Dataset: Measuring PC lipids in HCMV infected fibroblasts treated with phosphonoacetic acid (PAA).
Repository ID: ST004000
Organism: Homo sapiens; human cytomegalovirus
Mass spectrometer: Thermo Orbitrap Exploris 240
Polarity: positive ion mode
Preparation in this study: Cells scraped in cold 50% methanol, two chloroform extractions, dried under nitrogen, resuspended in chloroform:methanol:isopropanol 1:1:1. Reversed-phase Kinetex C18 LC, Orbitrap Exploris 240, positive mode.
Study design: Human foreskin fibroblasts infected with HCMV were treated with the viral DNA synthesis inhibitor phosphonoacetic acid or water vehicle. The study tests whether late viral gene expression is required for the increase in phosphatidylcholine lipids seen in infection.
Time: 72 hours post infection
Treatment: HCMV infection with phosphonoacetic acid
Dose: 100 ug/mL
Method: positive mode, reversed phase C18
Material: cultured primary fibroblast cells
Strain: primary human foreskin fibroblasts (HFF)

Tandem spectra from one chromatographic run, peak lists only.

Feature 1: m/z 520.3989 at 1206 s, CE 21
518.5663|1.00
213.1061|0.93
78.0713|0.89
155.9779|0.89
372.9182|0.89
174.9913|0.86

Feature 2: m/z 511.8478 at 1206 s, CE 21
89.0597|1.00
298.2427|0.88
133.0860|0.88
74.9190|0.77

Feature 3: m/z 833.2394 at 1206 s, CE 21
355.0705|1.00
172.1698|0.63
357.0688|0.55
356.0703|0.45
299.0618|0.34
574.1038|0.28
703.0122|0.27
148.9710|0.23
260.0473|0.22

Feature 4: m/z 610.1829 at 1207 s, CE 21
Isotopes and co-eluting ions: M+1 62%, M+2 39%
610.1849|1.00
355.0699|0.78
74.0965|0.15
537.5358|0.13
443.3610|0.13
221.0846|0.13
430.8468|0.12
317.7068|0.11
158.9636|0.11
208.8187|0.11
399.8930|0.11
84.0213|0.10
534.0190|0.10

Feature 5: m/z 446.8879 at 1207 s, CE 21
174.9379|1.00
149.0233|0.77
233.2481|0.73
69.8834|0.65
113.9876|0.60
226.0452|0.58

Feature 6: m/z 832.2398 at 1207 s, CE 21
832.2396|1.00
355.0698|0.61
221.0840|0.14
299.0622|0.13
281.0513|0.12
415.0370|0.10
341.0161|0.07
434.8220|0.07
281.6979|0.07
225.0421|0.07
106.9778|0.07
296.8329|0.07
257.1265|0.06
513.8205|0.06
260.1786|0.06
298.1367|0.06
105.0125|0.06
354.7222|0.05
317.3169|0.05
91.0741|0.05

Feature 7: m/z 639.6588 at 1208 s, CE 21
102.1276|1.00
639.6572|0.30
202.0897|0.23
566.5685|0.18
103.1308|0.17
538.6073|0.15
146.8229|0.14
137.8611|0.12
142.8574|0.12

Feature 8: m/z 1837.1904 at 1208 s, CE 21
1299.9934|1.00
394.2716|1.00

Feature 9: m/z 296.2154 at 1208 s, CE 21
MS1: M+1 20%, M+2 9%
296.2155|1.00
207.1856|0.41
125.1073|0.22

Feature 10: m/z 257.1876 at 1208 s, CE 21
257.1875|1.00
195.0126|0.03
196.0042|0.01
173.0287|0.01
231.0531|0.01
66.8906|0.01

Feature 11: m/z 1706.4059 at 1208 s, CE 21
202.0898|1.00
321.6046|0.74
1338.0465|0.64
151.8701|0.61
336.8306|0.56

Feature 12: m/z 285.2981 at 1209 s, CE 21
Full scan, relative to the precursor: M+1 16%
285.2980|1.00
243.1068|0.15
159.0130|0.11
201.0602|0.11
116.9662|0.08
241.0914|0.05
202.0897|0.02
130.9049|0.01
127.9071|0.01

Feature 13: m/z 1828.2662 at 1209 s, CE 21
1510.5851|1.00
934.4388|0.76
1338.9059|0.76
1474.9869|0.70
453.0336|0.66
155.7090|0.63
244.1057|0.61
287.6504|0.61
390.3318|0.61
260.4326|0.59
183.8562|0.58
163.9850|0.57
418.2711|0.57

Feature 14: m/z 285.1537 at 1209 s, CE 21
285.1539|1.00
243.1069|0.73
159.0129|0.62
201.0604|0.56
116.9663|0.42
241.0914|0.21
199.0440|0.10
212.9887|0.10
61.9997|0.08
59.9608|0.07

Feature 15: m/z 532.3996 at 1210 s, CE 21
142.1228|1.00
202.0898|0.54
185.1691|0.37
339.3523|0.36
411.1139|0.36
222.8838|0.34
312.1161|0.33
149.1558|0.32
384.9300|0.31
113.0252|0.30

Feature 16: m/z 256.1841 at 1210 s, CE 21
256.1841|1.00
194.0093|0.04
125.1074|0.01

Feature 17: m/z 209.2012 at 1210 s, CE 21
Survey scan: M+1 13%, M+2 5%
209.2010|1.00
149.0232|0.05

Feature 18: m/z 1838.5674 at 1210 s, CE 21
460.4856|1.00
1355.9745|0.98
182.7655|0.86
478.6432|0.85

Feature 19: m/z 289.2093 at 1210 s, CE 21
88.1120|1.00
101.1377|0.11
160.0240|0.10
111.9015|0.10
59.0575|0.09

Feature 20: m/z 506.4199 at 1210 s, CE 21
127.1617|1.00
116.1068|0.98
418.4818|0.98
90.0662|0.91
254.1969|0.90
276.0117|0.88
292.8401|0.88
255.3122|0.81
411.9754|0.79
433.4417|0.79

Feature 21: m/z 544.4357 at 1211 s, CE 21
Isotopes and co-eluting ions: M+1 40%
227.0832|1.00
154.1590|0.62
281.9454|0.59
225.8182|0.52
174.0039|0.49
71.8779|0.49
283.2078|0.48
505.5322|0.47
356.3038|0.47
465.7640|0.46
107.0271|0.45
522.1630|0.45
97.0053|0.43
93.9296|0.42

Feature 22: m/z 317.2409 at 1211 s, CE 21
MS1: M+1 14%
102.1277|1.00
229.7366|0.10
297.8830|0.09
156.1273|0.09
58.9312|0.08
208.0536|0.08
293.9557|0.08
181.7770|0.08
63.8910|0.08
70.0192|0.08

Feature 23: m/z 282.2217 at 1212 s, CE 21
282.2220|1.00
186.0871|0.04
244.7613|0.04
53.0205|0.04
54.0267|0.04
213.1357|0.04

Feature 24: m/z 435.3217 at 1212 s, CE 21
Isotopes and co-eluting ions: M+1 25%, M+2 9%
435.3268|1.00
369.8860|0.27
77.0957|0.22
180.0898|0.22

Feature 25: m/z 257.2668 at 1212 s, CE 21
257.2670|1.00
196.0056|0.03
195.0129|0.02
209.9130|0.01

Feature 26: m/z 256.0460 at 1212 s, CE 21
256.0459|1.00
194.0094|0.83
125.1073|0.14
207.1848|0.09

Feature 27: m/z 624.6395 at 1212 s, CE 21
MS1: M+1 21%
88.1121|1.00
624.6372|0.51
565.5633|0.12
537.5351|0.12
513.2508|0.07
295.1039|0.07
239.0950|0.07
369.1217|0.06
187.0189|0.06
536.7876|0.06
607.3902|0.06
384.0125|0.06
528.9147|0.06
516.5404|0.06
295.7898|0.05
416.1378|0.05
119.1569|0.05

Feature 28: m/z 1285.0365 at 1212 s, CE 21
370.2574|1.00
333.8781|0.97
429.4565|0.93
293.1102|0.85
633.2151|0.85
1143.2472|0.83
173.7958|0.83
299.8778|0.81
695.5331|0.78
315.3448|0.77

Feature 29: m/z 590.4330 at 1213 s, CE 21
102.1277|1.00
590.4286|0.34
538.7718|0.16
193.7766|0.15
167.1740|0.13
354.8559|0.13

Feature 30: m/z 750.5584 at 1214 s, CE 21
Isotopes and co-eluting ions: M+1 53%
88.1120|1.00
750.5580|0.57
